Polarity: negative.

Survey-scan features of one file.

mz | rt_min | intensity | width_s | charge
166.892 | 3.45 | 9.1e0 | 15 | -
302.797 | 3.47 | 1.4e1 | 6 | -
223.850 | 3.47 | 3.0e0 | 4 | -
187.889 | 3.49 | 7.1e0 | 9 | -
103.921 | 3.49 | 6.1e0 | 18 | -
275.797 | 3.50 | 3.0e0 | 9 | -
299.793 | 3.52 | 1.1e1 | 7 | -
115.921 | 3.52 | 6.1e0 | 6 | -
524.077 | 3.54 | 9.0e0 | 6 | -
116.927 | 3.57 | 9.7e0 | 9 | -
218.823 | 3.57 | 9.1e0 | 19 | -
219.826 | 3.57 | 6.1e0 | 6 | -
188.885 | 3.59 | 7.1e0 | 5 | -
381.709 | 3.59 | 6.1e0 | 7 | -
394.838 | 3.61 | 6.1e0 | 9 | -
137.009 | 3.62 | 1.3e1 | 15 | -
145.899 | 3.62 | 1.3e1 | 27 | -
190.889 | 3.62 | 1.3e1 | 11 | -
178.844 | 3.64 | 1.3e1 | 16 | -
137.013 | 3.64 | 8.2e0 | 7 | -
248.851 | 3.69 | 5.1e0 | 12 | -
492.101 | 3.72 | 1.0e1 | 5 | -
310.783 | 3.72 | 8.5e0 | 6 | -
142.895 | 3.78 | 1.4e1 | 17 | -
137.009 | 3.83 | 1.4e1 | 11 | -
307.793 | 3.83 | 1.0e1 | 7 | -
270.864 | 3.88 | 7.9e0 | 4 | -
246.856 | 3.91 | 1.0e1 | 7 | -
218.827 | 3.91 | 7.1e0 | 7 | -
240.860 | 3.93 | 1.1e1 | 10 | -
240.865 | 3.96 | 1.1e1 | 14 | -
103.921 | 3.96 | 8.1e0 | 13 | -
188.883 | 4.00 | 1.2e1 | 4 | -
1256.331 | 4.01 | 1.4e1 | 6 | -
177.864 | 4.03 | 8.8e0 | 8 | -
310.790 | 4.05 | 9.1e0 | 9 | -
166.896 | 4.06 | 6.1e0 | 7 | -
247.942 | 4.10 | 1.1e1 | 5 | -
148.902 | 4.13 | 1.2e1 | 8 | -
710.627 | 4.13 | 1.0e1 | 5 | -
681.083 | 4.13 | 7.1e0 | 6 | -
176.854 | 4.17 | 8.1e0 | 9 | -
115.921 | 4.17 | 6.1e0 | 8 | -
140.903 | 4.18 | 1.4e1 | 20 | -
301.789 | 4.18 | 1.3e1 | 7 | -
240.870 | 4.20 | 1.5e1 | 8 | -
184.891 | 4.20 | 6.1e0 | 7 | -
247.934 | 4.22 | 1.2e1 | 4 | -
823.071 | 4.23 | 4.1e0 | 9 | -
102.935 | 4.25 | 1.0e1 | 16 | -
308.791 | 4.27 | 1.3e1 | 8 | -
310.787 | 4.27 | 7.0e0 | 11 | -
304.788 | 4.29 | 1.5e1 | 7 | -
145.898 | 4.30 | 1.2e1 | 24 | -
611.129 | 4.30 | 6.7e0 | 15 | -
306.781 | 4.34 | 1.4e1 | 10 | -
416.777 | 4.34 | 8.1e0 | 7 | -
429.803 | 4.37 | 9.1e0 | 8 | -
177.859 | 4.39 | 3.0e0 | 7 | -
148.900 | 4.40 | 9.6e0 | 6 | -
218.828 | 4.40 | 7.1e0 | 6 | -
303.782 | 4.42 | 9.1e0 | 8 | -
361.727 | 4.42 | 5.1e0 | 4 | -
142.897 | 4.44 | 9.7e0 | 7 | -
154.950 | 4.46 | 5.1e0 | 8 | -
240.857 | 4.51 | 1.2e1 | 11 | -
308.776 | 4.52 | 7.5e0 | 9 | -
117.931 | 4.52 | 7.1e0 | 13 | -
1341.340 | 4.54 | 6.1e0 | 6 | -
137.008 | 4.56 | 1.2e1 | 26 | -
306.792 | 4.57 | 1.4e1 | 10 | -
180.845 | 4.57 | 1.1e1 | 12 | -
736.068 | 4.59 | 1.5e1 | 6 | -
144.899 | 4.63 | 1.5e1 | 5 | -
364.719 | 4.64 | 7.7e0 | 8 | -
718.290 | 4.68 | 1.4e1 | 5 | -
247.941 | 4.68 | 1.2e1 | 26 | -
299.802 | 4.68 | 1.1e1 | 10 | -
140.900 | 4.71 | 1.4e1 | 10 | -
217.827 | 4.71 | 8.1e0 | 6 | -
190.928 | 4.71 | 5.1e0 | 9 | -
200.896 | 4.71 | 4.1e0 | 6 | -
236.869 | 4.73 | 4.1e0 | 10 | -
193.048 | 4.76 | 1.4e1 | 7 | -
246.857 | 4.76 | 8.4e0 | 6 | -
457.757 | 4.76 | 5.1e0 | 6 | -
305.783 | 4.83 | 1.3e1 | 12 | -
578.885 | 4.85 | 1.0e1 | 7 | -
759.051 | 4.86 | 1.4e1 | 6 | -
240.859 | 4.86 | 1.1e1 | 15 | -
720.081 | 4.86 | 1.0e1 | 11 | -
188.887 | 4.86 | 1.0e1 | 9 | -
186.894 | 4.86 | 8.1e0 | 7 | -
244.857 | 4.88 | 1.3e1 | 11 | -
140.899 | 4.90 | 1.5e1 | 7 | -
148.899 | 4.91 | 1.3e1 | 18 | -
960.935 | 4.95 | 8.1e0 | 9 | -
466.940 | 4.97 | 1.1e1 | 7 | -
103.921 | 5.03 | 7.1e0 | 13 | -
142.903 | 5.05 | 7.6e0 | 7 | -
218.827 | 5.05 | 6.1e0 | 13 | -
145.901 | 5.07 | 1.1e1 | 14 | -
102.952 | 5.09 | 1.1e1 | 5 | -
429.800 | 5.10 | 6.1e0 | 8 | -
296.811 | 5.10 | 4.9e0 | 13 | -
298.784 | 5.14 | 9.1e0 | 6 | -
183.013 | 5.14 | 4.6e0 | 8 | -
240.868 | 5.15 | 1.2e1 | 6 | -
319.750 | 5.15 | 5.1e0 | 6 | -
436.051 | 5.17 | 5.1e0 | 8 | -
851.326 | 5.22 | 7.1e0 | 10 | -
154.950 | 5.22 | 5.1e0 | 12 | -
418.795 | 5.24 | 5.1e0 | 10 | -
100.932 | 5.26 | 6.1e0 | 9 | -
536.701 | 5.26 | 6.1e0 | 8 | -
220.832 | 5.27 | 8.4e0 | 9 | -
243.864 | 5.27 | 7.1e0 | 12 | -
189.891 | 5.27 | 4.1e0 | 9 | -
177.863 | 5.32 | 7.1e0 | 14 | -
192.891 | 5.34 | 1.3e1 | 7 | -
761.270 | 5.34 | 5.1e0 | 5 | -
238.863 | 5.34 | 4.5e0 | 10 | -
145.902 | 5.39 | 1.3e1 | 7 | -
184.893 | 5.41 | 1.1e1 | 12 | -
247.939 | 5.43 | 1.1e1 | 14 | -
146.932 | 5.43 | 1.1e1 | 8 | -
242.857 | 5.48 | 9.1e0 | 7 | -
137.010 | 5.49 | 1.2e1 | 7 | -
117.927 | 5.49 | 5.5e0 | 11 | -
234.825 | 5.49 | 3.0e0 | 7 | -
308.789 | 5.51 | 1.0e1 | 8 | -
245.857 | 5.51 | 7.1e0 | 10 | -
187.891 | 5.54 | 5.1e0 | 10 | -
174.860 | 5.56 | 8.1e0 | 8 | -
218.826 | 5.56 | 7.9e0 | 9 | -
305.775 | 5.58 | 1.0e1 | 8 | -
188.887 | 5.58 | 8.1e0 | 7 | -
496.738 | 5.60 | 1.1e1 | 11 | -
202.893 | 5.61 | 9.1e0 | 8 | -
214.825 | 5.61 | 7.1e0 | 6 | -
418.770 | 5.61 | 4.1e0 | 7 | -
101.967 | 5.65 | 5.1e0 | 6 | -
102.944 | 5.66 | 1.5e1 | 18 | -
154.945 | 5.68 | 7.1e0 | 14 | -
380.733 | 5.68 | 3.0e0 | 9 | -
303.786 | 5.70 | 1.1e1 | 10 | -
157.928 | 5.70 | 3.0e0 | 10 | -
301.789 | 5.71 | 9.6e0 | 12 | -
163.890 | 5.71 | 8.1e0 | 9 | -
145.898 | 5.73 | 1.3e1 | 13 | -
246.856 | 5.73 | 1.0e1 | 11 | -
309.796 | 5.73 | 5.1e0 | 7 | -
393.819 | 5.73 | 4.1e0 | 10 | -
259.821 | 5.75 | 5.1e0 | 12 | -
148.901 | 5.77 | 1.4e1 | 18 | -
137.007 | 5.77 | 1.2e1 | 6 | -
117.928 | 5.78 | 6.7e0 | 21 | -
246.938 | 5.80 | 1.3e1 | 19 | -
146.940 | 5.80 | 1.0e1 | 11 | -
174.865 | 5.82 | 9.1e0 | 7 | -
242.863 | 5.83 | 8.1e0 | 4 | -
178.845 | 5.85 | 1.5e1 | 17 | -
137.010 | 5.85 | 1.4e1 | 6 | -
218.828 | 5.87 | 9.1e0 | 14 | -
646.638 | 5.87 | 3.0e0 | 11 | -
180.875 | 5.88 | 4.1e0 | 5 | -
186.893 | 5.90 | 4.1e0 | 7 | -
190.886 | 5.94 | 1.2e1 | 13 | -
401.807 | 5.94 | 7.8e0 | 15 | -
137.014 | 5.95 | 1.1e1 | 7 | -
102.952 | 5.99 | 8.3e0 | 11 | -
112.986 | 5.99 | 5.1e0 | 5 | -
591.165 | 6.00 | 1.2e1 | 12 | -
303.793 | 6.00 | 1.2e1 | 7 | -
103.921 | 6.00 | 6.1e0 | 4 | -
527.706 | 6.00 | 4.1e0 | 5 | -
142.896 | 6.02 | 1.4e1 | 23 | -
146.935 | 6.04 | 9.1e0 | 9 | -
242.862 | 6.04 | 6.2e0 | 10 | -
240.869 | 6.05 | 1.2e1 | 8 | -
187.888 | 6.05 | 9.1e0 | 10 | -
134.896 | 6.05 | 7.1e0 | 5 | -
306.783 | 6.09 | 1.5e1 | 23 | -
190.891 | 6.16 | 1.2e1 | 9 | -
406.725 | 6.16 | 6.1e0 | 7 | -
241.875 | 6.17 | 3.0e0 | 5 | -
102.933 | 6.19 | 9.1e0 | 20 | -
188.886 | 6.21 | 7.1e0 | 8 | -
223.060 | 6.21 | 5.7e0 | 6 | -
305.795 | 6.22 | 1.3e1 | 8 | -
186.891 | 6.22 | 6.1e0 | 15 | -
240.863 | 6.26 | 1.4e1 | 12 | -
401.801 | 6.26 | 9.1e0 | 5 | -
146.935 | 6.26 | 7.1e0 | 7 | -
270.870 | 6.29 | 1.2e1 | 7 | -
145.896 | 6.29 | 1.1e1 | 11 | -
834.333 | 6.29 | 6.6e0 | 5 | -
200.895 | 6.31 | 1.1e1 | 9 | -
100.935 | 6.33 | 8.1e0 | 7 | -
237.874 | 6.33 | 4.1e0 | 5 | -
